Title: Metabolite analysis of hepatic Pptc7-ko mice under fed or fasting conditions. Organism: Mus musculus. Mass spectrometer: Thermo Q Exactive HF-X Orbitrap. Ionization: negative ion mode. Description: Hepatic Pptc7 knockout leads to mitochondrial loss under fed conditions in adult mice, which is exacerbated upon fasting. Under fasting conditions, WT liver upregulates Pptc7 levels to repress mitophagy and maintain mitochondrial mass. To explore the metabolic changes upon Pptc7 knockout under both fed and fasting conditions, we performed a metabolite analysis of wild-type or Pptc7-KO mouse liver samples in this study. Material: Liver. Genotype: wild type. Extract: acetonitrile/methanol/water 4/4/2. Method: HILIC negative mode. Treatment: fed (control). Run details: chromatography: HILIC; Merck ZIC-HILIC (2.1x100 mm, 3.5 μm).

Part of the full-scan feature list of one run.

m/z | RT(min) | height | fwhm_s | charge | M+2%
250.9863 | 4.79 | 6.4e5 | 50 | - | -
135.9700 | 4.80 | 2.5e6 | 14 | - | -
165.8935 | 4.80 | 1.8e6 | 20 | - | -
104.0424 | 4.81 | 1.6e6 | 30 | - | -
91.0291 | 4.82 | 1.1e6 | 13 | - | -
116.9334 | 4.83 | 1.6e6 | 11 | - | -
124.9870 | 4.83 | 7.7e5 | 56 | - | -
171.8468 | 4.83 | 6.1e5 | 27 | - | -
174.0115 | 4.83 | 9.7e5 | 44 | - | -
224.7623 | 4.83 | 6.4e5 | 24 | - | -
80.9027 | 4.85 | 6.0e5 | 12 | - | -
87.0077 | 4.88 | 1.9e6 | 10 | - | -
83.0128 | 4.88 | 1.2e6 | 60 | - | -
119.9750 | 4.91 | 1.7e6 | 2 | - | -
71.0127 | 4.93 | 4.0e6 | 52 | - | -
145.0133 | 4.94 | 2.2e6 | 82 | - | -
91.0291 | 4.94 | 1.2e6 | 3 | - | -
255.0118 | 4.94 | 1.0e6 | 45 | - | -
181.0110 | 4.94 | 7.5e5 | 52 | - | -
94.0288 | 4.94 | 6.5e5 | 56 | - | -
188.9854 | 4.95 | 6.7e5 | 113 | - | -
312.1120 | 4.96 | 2.1e6 | 20 | 1 | -
328.9635 | 4.96 | 1.3e6 | 158 | 1 | -
84.9501 | 4.97 | 3.3e6 | 11 | - | -
135.9700 | 4.97 | 2.5e6 | 14 | - | -
233.0298 | 4.98 | 4.9e6 | 173 | - | -
85.0033 | 4.98 | 2.0e6 | 8 | - | -
208.0643 | 4.98 | 1.5e6 | 19 | - | -
116.9334 | 4.98 | 1.4e6 | 25 | - | -
91.0291 | 5.01 | 1.0e6 | 3 | - | -
116.0244 | 5.06 | 1.7e6 | 29 | - | -
85.0033 | 5.07 | 2.0e6 | 5 | - | -
85.0033 | 5.14 | 2.0e6 | 11 | - | -
135.9700 | 5.15 | 2.5e6 | 10 | - | -
87.0077 | 5.18 | 1.7e6 | 15 | - | -
91.0291 | 5.21 | 1.1e6 | 6 | - | -
91.0290 | 5.24 | 1.0e6 | 3 | - | -
337.0775 | 5.24 | 7.7e5 | 25 | - | -
168.0212 | 5.24 | 6.2e5 | 33 | - | -
199.0372 | 5.25 | 6.1e5 | 19 | - | -
135.9700 | 5.26 | 2.6e6 | 4 | - | -
134.0602 | 5.26 | 6.3e5 | 77 | - | -
301.0050 | 5.27 | 2.9e6 | 16 | - | -
179.0535 | 5.27 | 8.7e5 | 87 | - | -
163.0603 | 5.28 | 4.9e6 | 20 | - | -
206.0664 | 5.28 | 2.0e6 | 23 | 1 | -
226.0563 | 5.28 | 1.5e6 | 16 | - | -
106.9798 | 5.29 | 6.4e5 | 55 | - | -
250.9949 | 5.31 | 6.5e5 | 35 | - | -
116.9334 | 5.37 | 1.3e6 | 4 | - | -
130.0863 | 5.42 | 6.4e5 | 72 | - | -
135.9700 | 5.42 | 2.7e6 | 13 | - | -
124.0006 | 5.42 | 2.1e6 | 46 | - | -
116.0244 | 5.42 | 1.8e6 | 14 | - | -
87.0077 | 5.42 | 1.6e6 | 12 | - | -
192.0657 | 5.43 | 8.2e5 | 58 | - | -
116.9334 | 5.50 | 1.5e6 | 19 | - | -
85.0033 | 5.52 | 2.1e6 | 14 | - | -
119.9750 | 5.54 | 1.8e6 | 64 | - | -
93.0084 | 5.56 | 1.2e6 | 7 | - | -
85.0033 | 5.58 | 1.9e6 | 4 | - | -
516.2882 | 5.71 | 3.6e6 | 22 | - | -
135.9700 | 5.72 | 2.7e6 | 15 | - | -
91.0291 | 5.73 | 1.2e6 | 5 | - | -
87.0077 | 5.74 | 1.5e6 | 21 | - | -
85.0033 | 5.75 | 2.2e6 | 9 | - | -
93.0084 | 5.75 | 1.4e6 | 21 | - | -
177.0396 | 5.76 | 2.9e6 | 20 | - | -
215.0226 | 5.76 | 1.5e6 | 41 | - | -
85.0033 | 5.79 | 2.1e6 | 16 | - | -
85.0033 | 5.82 | 1.9e6 | 3 | - | -
91.0291 | 5.83 | 1.1e6 | 3 | - | -
516.2879 | 5.87 | 4.2e6 | 8 | - | -
746.5136 | 5.87 | 1.1e6 | 20 | - | -
723.4787 | 5.89 | 1.0e6 | 20 | 2 | -
516.2875 | 5.93 | 3.9e6 | 3 | - | -
516.2876 | 5.94 | 4.0e6 | 10 | - | -
116.9334 | 5.97 | 1.4e6 | 25 | - | -
119.9751 | 6.00 | 1.7e6 | 2 | - | -
91.0291 | 6.00 | 1.1e6 | 2 | - | -
151.0252 | 6.02 | 8.4e5 | 36 | - | -
116.0244 | 6.05 | 1.9e6 | 32 | - | -
91.0291 | 6.05 | 1.0e6 | 3 | - | -
85.0033 | 6.06 | 2.0e6 | 5 | - | -
596.2875 | 6.07 | 4.4e6 | 62 | 1 | -
517.2839 | 6.07 | 1.4e6 | 52 | - | -
722.5133 | 6.07 | 9.7e5 | 19 | 1 | -
724.4841 | 6.07 | 6.6e5 | 33 | - | -
159.9644 | 6.09 | 6.7e5 | 253 | - | -
135.9700 | 6.10 | 2.8e6 | 20 | - | -
91.0291 | 6.10 | 1.2e6 | 5 | - | -
168.0327 | 6.13 | 2.8e6 | 18 | 1 | 7
158.0813 | 6.14 | 2.7e6 | 76 | 1 | -
91.0291 | 6.18 | 1.2e6 | 7 | - | -
103.0390 | 6.19 | 2.6e6 | 7 | - | -
116.9334 | 6.19 | 1.3e6 | 5 | - | -
786.5078 | 6.20 | 1.0e6 | 24 | - | -
792.5481 | 6.23 | 1.3e6 | 22 | 1 | -
379.2519 | 6.24 | 6.2e5 | 69 | - | -
103.0390 | 6.25 | 2.4e6 | 5 | - | -
